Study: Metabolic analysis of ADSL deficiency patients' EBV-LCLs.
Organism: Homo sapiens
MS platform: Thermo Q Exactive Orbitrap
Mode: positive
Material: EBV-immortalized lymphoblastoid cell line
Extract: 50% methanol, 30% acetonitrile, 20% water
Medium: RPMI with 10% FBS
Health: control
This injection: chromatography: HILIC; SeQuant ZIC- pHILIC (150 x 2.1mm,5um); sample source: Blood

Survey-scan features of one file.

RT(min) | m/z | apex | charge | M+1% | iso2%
11.91 | 160.181 | 1.5e5 | - | - | -
11.91 | 105.954 | 1.1e5 | - | - | -
11.93 | 185.990 | 5.4e5 | - | - | -
11.93 | 89.071 | 1.7e5 | - | - | -
11.93 | 309.204 | 1.5e5 | - | - | -
11.93 | 87.092 | 1.3e5 | - | - | -
11.93 | 101.107 | 1.0e5 | - | - | -
11.93 | 270.181 | 1.0e5 | - | - | -
11.93 | 232.041 | 8.6e4 | - | - | -
11.95 | 88.076 | 9.2e5 | - | - | -
11.95 | 205.035 | 2.3e5 | - | - | -
11.95 | 220.004 | 1.9e5 | - | - | -
11.95 | 305.027 | 1.6e5 | - | - | -
11.95 | 305.949 | 1.5e5 | - | - | -
11.95 | 198.124 | 1.4e5 | - | - | -
11.95 | 156.138 | 1.4e5 | - | - | -
11.95 | 283.045 | 1.2e5 | - | - | -
11.95 | 295.150 | 1.1e5 | - | - | -
11.97 | 218.125 | 8.2e5 | - | - | -
11.97 | 164.008 | 7.4e5 | - | - | -
11.97 | 335.074 | 3.3e5 | - | - | -
11.97 | 187.108 | 1.7e5 | - | - | -
11.99 | 559.158 | 2.8e5 | - | - | -
11.99 | 283.967 | 2.6e5 | - | - | -
11.99 | 215.094 | 2.0e5 | - | - | -
11.99 | 148.080 | 1.9e5 | - | - | -
11.99 | 212.063 | 1.8e5 | - | - | -
11.99 | 263.123 | 1.7e5 | - | - | -
11.99 | 145.134 | 1.7e5 | - | - | -
11.99 | 353.114 | 1.3e5 | - | - | -
11.99 | 131.053 | 1.1e5 | - | - | -
11.99 | 118.061 | 1.0e5 | - | - | -
11.99 | 204.123 | 1.0e5 | - | - | -
11.99 | 212.010 | 8.8e4 | - | - | -
12.01 | 212.087 | 4.7e5 | - | - | -
12.01 | 132.066 | 3.4e5 | - | - | -
12.01 | 212.081 | 1.7e5 | - | - | -
12.01 | 184.067 | 1.6e5 | - | - | -
12.01 | 212.129 | 1.4e5 | - | - | -
12.01 | 162.076 | 1.2e5 | - | - | -
12.01 | 231.134 | 1.0e5 | - | - | -
12.03 | 639.124 | 8.0e5 | 1 | 17 | -
12.03 | 171.076 | 2.4e5 | - | - | -
12.03 | 190.050 | 1.2e5 | - | - | -
12.03 | 264.159 | 9.4e4 | - | - | -
12.03 | 252.159 | 8.9e4 | - | - | -
12.06 | 293.098 | 1.7e5 | - | - | -
12.06 | 200.092 | 9.7e4 | - | - | -
12.08 | 324.059 | 8.9e5 | 1 | 10 | -
12.08 | 450.019 | 5.7e5 | - | - | -
12.08 | 176.962 | 3.2e5 | - | - | -
12.08 | 506.014 | 1.9e5 | - | - | -
12.08 | 349.074 | 1.3e5 | - | - | -
12.08 | 241.144 | 9.0e4 | - | - | -
12.12 | 212.109 | 9.2e4 | - | - | -
12.12 | 137.059 | 9.0e4 | - | - | -
12.12 | 428.061 | 8.6e4 | - | - | -
12.14 | 256.928 | 1.7e5 | - | - | -
12.14 | 223.075 | 1.5e5 | - | - | -
12.14 | 300.984 | 9.4e4 | - | - | -
12.16 | 433.887 | 1.7e5 | - | - | -
12.18 | 416.860 | 3.6e5 | - | - | -
12.18 | 373.911 | 2.0e5 | - | - | -
12.18 | 430.862 | 1.8e5 | - | - | -
12.18 | 353.921 | 1.5e5 | - | - | -
12.18 | 283.019 | 1.1e5 | - | - | -
12.20 | 98.984 | 5.2e5 | - | - | -
12.20 | 240.925 | 3.9e5 | - | - | -
12.20 | 336.894 | 2.9e5 | - | - | -
12.20 | 243.026 | 1.9e5 | - | - | -
12.20 | 184.048 | 1.3e5 | - | - | -
12.20 | 218.943 | 1.2e5 | - | - | -
12.22 | 247.094 | 3.1e5 | - | - | -
12.22 | 256.175 | 1.2e5 | - | - | -
12.22 | 275.934 | 1.0e5 | - | - | -
12.24 | 316.961 | 2.0e5 | - | - | -
12.24 | 414.896 | 1.3e5 | - | - | -
12.24 | 710.078 | 1.2e5 | - | - | -
12.27 | 183.975 | 2.6e5 | - | - | -
12.27 | 709.933 | 1.3e5 | - | - | -
12.27 | 279.686 | 1.2e5 | - | - | -
12.27 | 482.806 | 9.0e4 | - | - | -
12.29 | 104.096 | 4.3e5 | - | - | -
12.29 | 260.011 | 1.9e5 | - | - | -
12.29 | 140.071 | 1.2e5 | - | - | -
12.29 | 116.011 | 9.3e4 | - | - | -
12.31 | 190.957 | 1.2e5 | - | - | -
12.31 | 468.389 | 1.2e5 | - | - | -
12.33 | 104.077 | 3.3e5 | - | - | -
12.33 | 358.876 | 2.7e5 | - | - | -
12.33 | 191.066 | 2.1e5 | - | - | -
12.33 | 153.066 | 9.4e4 | - | - | -
12.33 | 537.166 | 9.0e4 | - | - | -
12.35 | 88.076 | 8.1e5 | - | - | -
12.35 | 438.842 | 5.4e5 | - | - | -
12.35 | 218.984 | 4.0e5 | - | - | -
12.35 | 104.094 | 2.2e5 | - | - | -
12.35 | 414.884 | 1.3e5 | - | - | -
12.37 | 142.948 | 8.7e5 | - | - | -
12.37 | 104.117 | 7.8e5 | - | - | -
12.37 | 104.103 | 6.0e5 | - | - | -
12.37 | 104.137 | 5.4e5 | - | - | -
12.37 | 106.114 | 3.0e5 | - | - | -
12.37 | 104.114 | 2.3e5 | - | - | -
12.39 | 104.096 | 9.2e5 | - | - | -
12.39 | 460.824 | 3.2e5 | - | - | -
12.39 | 104.099 | 2.4e5 | - | - | -
12.39 | 338.902 | 2.1e5 | - | - | -
12.39 | 115.095 | 1.1e5 | - | - | -
12.39 | 261.037 | 9.1e4 | - | - | -
12.41 | 203.007 | 2.1e5 | - | - | -
12.41 | 133.061 | 1.7e5 | - | - | -
12.41 | 116.107 | 1.2e5 | - | - | -
12.41 | 182.085 | 9.9e4 | - | - | -
12.41 | 235.154 | 9.7e4 | - | - | -
12.43 | 173.092 | 2.3e5 | - | - | -
12.43 | 158.081 | 2.3e5 | - | - | -
12.43 | 250.988 | 1.5e5 | - | - | -
12.43 | 229.118 | 1.4e5 | - | - | -
12.43 | 180.102 | 1.2e5 | - | - | -
12.43 | 766.546 | 8.8e4 | - | - | -
12.46 | 630.321 | 1.4e5 | - | - | -
12.48 | 823.594 | 3.2e5 | - | - | -
12.48 | 830.591 | 2.1e5 | - | - | -
12.48 | 170.081 | 1.9e5 | - | - | -
12.48 | 711.866 | 1.5e5 | - | - | -
12.48 | 186.124 | 1.3e5 | - | - | -
12.48 | 766.774 | 1.3e5 | - | - | -
12.48 | 209.154 | 8.8e4 | - | - | -
12.50 | 589.044 | 6.1e5 | 1 | 23 | -
12.50 | 273.037 | 3.0e5 | - | - | -
12.50 | 665.039 | 2.9e5 | - | - | -
12.50 | 706.655 | 2.5e5 | - | - | -
12.50 | 202.107 | 1.8e5 | - | - | -
12.50 | 639.124 | 1.7e5 | - | - | -
12.50 | 190.098 | 1.7e5 | - | - | -
12.50 | 719.935 | 1.6e5 | - | - | -
12.50 | 611.026 | 1.4e5 | - | - | -
12.50 | 100.039 | 1.3e5 | - | - | -
12.50 | 104.123 | 1.2e5 | - | - | -
12.50 | 291.048 | 1.1e5 | - | - | -
12.50 | 223.133 | 8.8e4 | - | - | -
12.52 | 160.097 | 4.0e5 | - | - | -
12.52 | 567.062 | 2.2e5 | - | - | -
12.52 | 212.128 | 1.8e5 | - | - | -
12.52 | 173.081 | 1.6e5 | - | - | -
12.52 | 166.086 | 1.5e5 | - | - | -
12.52 | 212.109 | 1.4e5 | - | - | -
12.52 | 258.110 | 1.4e5 | - | - | -
12.52 | 426.991 | 1.3e5 | - | - | -
12.52 | 215.103 | 1.2e5 | - | - | -
12.52 | 720.079 | 1.2e5 | - | - | -
12.52 | 212.078 | 1.1e5 | - | - | -
12.52 | 549.399 | 1.1e5 | - | - | -
12.52 | 251.164 | 1.0e5 | - | - | -
12.52 | 126.137 | 1.0e5 | - | - | -
12.52 | 687.020 | 1.0e5 | - | - | -
12.54 | 617.698 | 6.6e5 | - | - | -
12.54 | 212.106 | 2.7e5 | - | - | -
12.54 | 705.796 | 2.3e5 | - | - | -
12.54 | 706.798 | 2.0e5 | - | - | -
12.54 | 196.097 | 1.1e5 | - | - | -
12.54 | 181.122 | 9.9e4 | - | - | -
12.56 | 706.083 | 9.9e5 | - | - | -
12.56 | 617.823 | 9.9e5 | 2 | 55 | -
12.56 | 823.929 | 2.3e5 | - | - | -
12.56 | 212.064 | 1.3e5 | - | - | -
12.56 | 154.044 | 8.9e4 | - | - | -
12.56 | 268.154 | 8.6e4 | - | - | -
12.58 | 618.199 | 9.3e5 | - | - | -
12.58 | 291.130 | 8.5e5 | 1 | 14 | -
12.58 | 706.369 | 6.8e5 | - | - | -
12.58 | 618.449 | 3.8e5 | - | - | -
12.58 | 823.429 | 2.2e5 | 3 | 127 | -
12.58 | 830.757 | 1.9e5 | - | - | -
12.58 | 177.051 | 1.2e5 | - | - | -
12.60 | 706.512 | 4.5e5 | - | - | -
12.60 | 134.045 | 1.7e5 | - | - | -
12.60 | 198.113 | 1.5e5 | - | - | -
12.60 | 712.009 | 1.5e5 | - | - | -
12.60 | 206.102 | 1.3e5 | - | - | -
12.60 | 186.016 | 1.1e5 | - | - | -
12.60 | 244.118 | 1.1e5 | - | - | -
12.60 | 222.097 | 9.0e4 | - | - | -
12.62 | 117.066 | 1.4e5 | - | - | -
12.62 | 436.879 | 1.2e5 | - | - | -
12.62 | 204.123 | 1.1e5 | - | - | -
12.62 | 220.118 | 1.1e5 | - | - | -
12.64 | 364.065 | 1.0e6 | 1 | 9 | -
12.64 | 705.939 | 7.7e5 | - | - | -
12.64 | 618.575 | 2.6e5 | - | - | -
12.64 | 620.073 | 1.7e5 | - | - | -
12.64 | 386.047 | 9.3e4 | - | - | -
12.64 | 238.092 | 8.6e4 | - | - | -
12.64 | 214.107 | 8.6e4 | - | - | -
12.66 | 152.057 | 2.4e5 | - | - | -
12.66 | 824.096 | 1.9e5 | - | - | -
12.66 | 183.102 | 1.1e5 | - | - | -
12.66 | 262.144 | 8.8e4 | - | - | -
12.69 | 257.149 | 1.9e5 | - | - | -
12.69 | 708.224 | 1.1e5 | - | - | -
12.69 | 153.091 | 8.6e4 | - | - | -
12.71 | 260.197 | 2.2e5 | - | - | -
12.73 | 380.858 | 1.8e5 | - | - | -
12.73 | 303.048 | 9.0e4 | - | - | -
12.75 | 620.198 | 8.6e4 | - | - | -
12.77 | 278.064 | 1.8e5 | - | - | -
12.77 | 261.037 | 1.6e5 | - | - | -
12.77 | 596.061 | 1.5e5 | - | - | -
12.77 | 267.159 | 9.4e4 | - | - | -
12.77 | 280.164 | 9.1e4 | - | - | -
12.79 | 458.861 | 1.7e5 | - | - | -
12.79 | 478.835 | 1.1e5 | - | - | -
12.79 | 484.276 | 9.8e4 | - | - | -
12.81 | 681.069 | 2.4e5 | - | - | -
12.81 | 283.019 | 1.3e5 | - | - | -
12.83 | 405.009 | 4.3e5 | - | - | -
12.83 | 426.991 | 2.8e5 | - | - | -
12.83 | 258.663 | 2.0e5 | - | - | -
12.85 | 243.144 | 3.7e5 | - | - | -
12.85 | 122.071 | 2.2e5 | - | - | -
12.85 | 681.356 | 2.2e5 | - | - | -
12.85 | 144.048 | 1.0e5 | - | - | -
12.87 | 98.984 | 3.5e5 | - | - | -
12.87 | 188.092 | 2.7e5 | - | - | -
12.87 | 619.948 | 1.5e5 | - | - | -
12.87 | 372.545 | 1.4e5 | - | - | -
12.87 | 147.113 | 1.1e5 | - | - | -
12.87 | 139.098 | 1.0e5 | - | - | -
12.89 | 744.083 | 2.4e5 | - | - | -
12.89 | 596.312 | 1.1e5 | - | - | -
12.89 | 619.821 | 1.1e5 | - | - | -
12.89 | 212.077 | 9.8e4 | - | - | -
12.92 | 794.412 | 9.6e4 | - | - | -
12.92 | 220.182 | 9.0e4 | - | - | -
12.94 | 621.820 | 8.1e5 | - | - | -
12.94 | 360.884 | 2.0e5 | - | - | -
12.94 | 263.087 | 1.3e5 | - | - | -
12.94 | 178.107 | 8.7e4 | - | - | -
12.96 | 681.212 | 2.1e5 | - | - | -
12.96 | 480.843 | 1.1e5 | - | - | -
12.96 | 290.146 | 1.0e5 | - | - | -
12.98 | 205.155 | 3.0e5 | - | - | -
12.98 | 196.080 | 1.9e5 | - | - | -
12.98 | 723.644 | 1.4e5 | - | - | -
13.00 | 832.086 | 2.5e5 | - | - | -
13.00 | 680.926 | 1.9e5 | - | - | -
13.00 | 78.897 | 1.5e5 | - | - | -
13.00 | 707.502 | 1.3e5 | - | - | -
13.00 | 78.896 | 1.2e5 | - | - | -
13.00 | 258.110 | 1.0e5 | - | - | -
13.02 | 621.068 | 8.7e5 | 1 | 24 | -
13.02 | 613.159 | 4.6e5 | 1 | 24 | -
13.02 | 307.083 | 2.0e5 | - | - | -
13.02 | 304.162 | 1.7e5 | - | - | -
13.02 | 680.782 | 1.7e5 | - | - | -
13.02 | 78.881 | 1.6e5 | - | - | -
13.02 | 199.108 | 1.5e5 | - | - | -
13.02 | 78.913 | 1.2e5 | - | - | -
13.02 | 78.880 | 1.1e5 | - | - | -
13.02 | 225.123 | 9.1e4 | - | - | -
13.02 | 78.912 | 8.8e4 | - | - | -
13.04 | 212.085 | 5.3e5 | - | - | -
13.04 | 703.788 | 1.6e5 | - | - | -
13.04 | 699.640 | 1.5e5 | - | - | -
13.04 | 612.186 | 1.2e5 | - | - | -
13.04 | 701.926 | 1.1e5 | - | - | -
13.04 | 596.061 | 1.1e5 | - | - | -
13.04 | 697.503 | 9.5e4 | - | - | -
13.06 | 710.650 | 1.0e6 | - | - | -
13.06 | 525.030 | 3.9e5 | - | - | -
13.06 | 212.106 | 3.7e5 | - | - | -
13.06 | 844.920 | 1.8e5 | - | - | -
13.06 | 212.109 | 1.7e5 | - | - | -
13.06 | 212.078 | 1.5e5 | - | - | -
13.06 | 141.066 | 1.4e5 | - | - | -
13.06 | 212.179 | 1.2e5 | - | - | -
13.08 | 529.987 | 4.7e5 | - | - | -
13.08 | 724.074 | 4.3e5 | - | - | -
13.08 | 570.999 | 4.0e5 | 1 | 32 | -
13.08 | 621.945 | 3.8e5 | - | - | -
13.08 | 213.094 | 3.2e5 | - | - | -
13.08 | 724.217 | 3.0e5 | - | - | -
13.08 | 844.752 | 2.3e5 | - | - | -
13.08 | 215.094 | 2.3e5 | - | - | -
13.08 | 176.092 | 1.8e5 | - | - | -
13.08 | 291.082 | 1.7e5 | - | - | -
13.08 | 238.038 | 1.6e5 | - | - | -
13.08 | 705.501 | 1.1e5 | - | - | -
13.10 | 844.585 | 2.8e5 | - | - | -
13.10 | 212.082 | 2.2e5 | - | - | -
13.10 | 134.118 | 1.9e5 | - | - | -
13.10 | 831.421 | 1.9e5 | 2 | 161 | -
13.10 | 203.103 | 1.3e5 | - | - | -
13.10 | 708.220 | 1.3e5 | - | - | -
13.12 | 214.099 | 4.5e5 | - | - | -
13.12 | 830.587 | 3.7e5 | - | - | -
13.12 | 623.192 | 3.0e5 | 2 | 66 | -
13.12 | 712.792 | 2.4e5 | - | - | -
13.12 | 120.066 | 1.7e5 | - | - | -
13.12 | 703.502 | 1.4e5 | - | - | -
13.12 | 212.113 | 1.1e5 | - | - | -
13.12 | 78.864 | 8.7e4 | - | - | -
13.15 | 212.087 | 6.3e5 | - | - | -
13.15 | 746.098 | 2.4e5 | - | - | -
13.15 | 262.051 | 1.9e5 | - | - | -
13.15 | 699.783 | 1.6e5 | - | - | -
13.15 | 610.185 | 1.2e5 | - | - | -
13.15 | 699.500 | 1.1e5 | - | - | -
13.17 | 712.506 | 4.5e5 | - | - | -
13.17 | 710.793 | 4.1e5 | - | - | -
13.17 | 844.251 | 2.4e5 | - | - | -
13.17 | 167.082 | 1.6e5 | - | - | -
13.17 | 844.082 | 1.2e5 | 3 | 220 | -
13.17 | 218.102 | 1.2e5 | - | - | -
13.17 | 825.250 | 1.2e5 | - | - | -
13.17 | 78.865 | 1.1e5 | - | - | -
13.17 | 590.089 | 1.1e5 | - | - | -
13.17 | 701.781 | 1.0e5 | - | - | -
13.17 | 713.076 | 9.7e4 | - | - | -
13.19 | 404.025 | 6.4e5 | - | - | -
13.19 | 195.088 | 3.6e5 | - | - | -
13.19 | 723.931 | 3.5e5 | - | - | -
13.19 | 98.984 | 3.3e5 | - | - | -
13.19 | 711.932 | 3.0e5 | - | - | -
13.19 | 623.569 | 2.4e5 | - | - | -
13.19 | 206.152 | 1.7e5 | - | - | -
13.19 | 444.032 | 1.6e5 | - | - | -
13.19 | 829.256 | 1.5e5 | - | - | -
13.19 | 825.418 | 1.4e5 | - | - | -
13.19 | 212.012 | 1.3e5 | - | - | -
13.19 | 251.175 | 1.1e5 | - | - | -
13.19 | 845.086 | 1.1e5 | - | - | -
13.19 | 182.081 | 1.0e5 | - | - | -
13.19 | 211.108 | 8.8e4 | - | - | -
13.19 | 113.071 | 8.7e4 | - | - | -
13.21 | 112.051 | 4.6e5 | - | - | -
13.21 | 175.144 | 4.2e5 | - | - | -
13.21 | 137.059 | 2.0e5 | - | - | -
13.21 | 164.057 | 1.8e5 | - | - | -
13.21 | 707.645 | 1.5e5 | - | - | -
13.21 | 193.134 | 1.3e5 | - | - | -
13.21 | 529.970 | 1.2e5 | - | - | -
13.21 | 86.096 | 1.2e5 | - | - | -
13.21 | 426.008 | 9.6e4 | - | - | -
13.23 | 712.362 | 6.2e5 | - | - | -
13.23 | 830.755 | 5.2e5 | 2 | 50 | -
13.23 | 712.076 | 4.6e5 | - | - | -
13.23 | 830.923 | 3.6e5 | - | - | -
13.23 | 723.788 | 2.4e5 | - | - | -
13.23 | 831.586 | 2.1e5 | - | - | -
13.23 | 723.643 | 1.8e5 | - | - | -
13.23 | 342.202 | 1.6e5 | - | - | -
13.25 | 701.638 | 1.9e5 | - | - | -
13.25 | 142.939 | 1.8e5 | - | - | -
13.25 | 212.078 | 1.6e5 | - | - | -
13.25 | 118.090 | 1.3e5 | - | - | -
13.25 | 246.134 | 1.0e5 | - | - | -
13.25 | 164.921 | 8.5e4 | - | - | -
13.27 | 712.649 | 4.5e5 | - | - | -
13.27 | 623.318 | 2.6e5 | - | - | -
13.27 | 212.128 | 2.4e5 | - | - | -
13.27 | 724.360 | 2.1e5 | - | - | -
13.27 | 212.065 | 2.1e5 | - | - | -
13.27 | 263.087 | 2.0e5 | - | - | -
13.27 | 707.788 | 1.8e5 | - | - | -
13.27 | 623.943 | 1.1e5 | - | - | -
13.27 | 212.010 | 1.1e5 | - | - | -
13.29 | 249.072 | 1.6e5 | - | - | -
13.29 | 830.421 | 1.5e5 | - | - | -
13.29 | 705.788 | 1.3e5 | - | - | -
13.29 | 623.067 | 1.2e5 | - | - | -
13.29 | 153.066 | 8.9e4 | - | - | -
13.31 | 712.219 | 6.5e5 | 1 | 13 | -
13.31 | 248.097 | 2.2e5 | - | - | -
13.31 | 268.104 | 1.8e5 | - | - | -
13.31 | 262.898 | 1.6e5 | - | - | -
13.31 | 270.181 | 1.3e5 | - | - | -
13.31 | 559.158 | 1.2e5 | - | - | -
13.31 | 380.858 | 9.0e4 | - | - | -
13.33 | 188.116 | 2.4e5 | - | - | -
13.33 | 270.148 | 1.8e5 | - | - | -
13.33 | 139.050 | 1.5e5 | - | - | -
13.33 | 703.644 | 1.5e5 | - | - | -
13.33 | 186.113 | 1.4e5 | - | - | -
13.33 | 707.930 | 1.3e5 | - | - | -
13.33 | 271.166 | 9.7e4 | - | - | -
13.35 | 98.984 | 3.4e5 | - | - | -
13.35 | 315.158 | 2.8e5 | - | - | -
13.38 | 212.062 | 1.7e5 | - | - | -
13.38 | 246.110 | 1.5e5 | - | - | -
13.38 | 350.326 | 9.9e4 | - | - | -
13.40 | 105.074 | 2.9e5 | - | - | -
13.40 | 297.917 | 9.3e4 | - | - | -
13.42 | 623.443 | 2.9e5 | - | - | -
13.44 | 179.107 | 1.1e5 | - | - | -
13.46 | 74.096 | 5.1e5 | - | - | -
13.46 | 831.752 | 2.5e5 | - | - | -
13.46 | 618.324 | 1.1e5 | - | - | -
13.46 | 161.092 | 1.0e5 | - | - | -
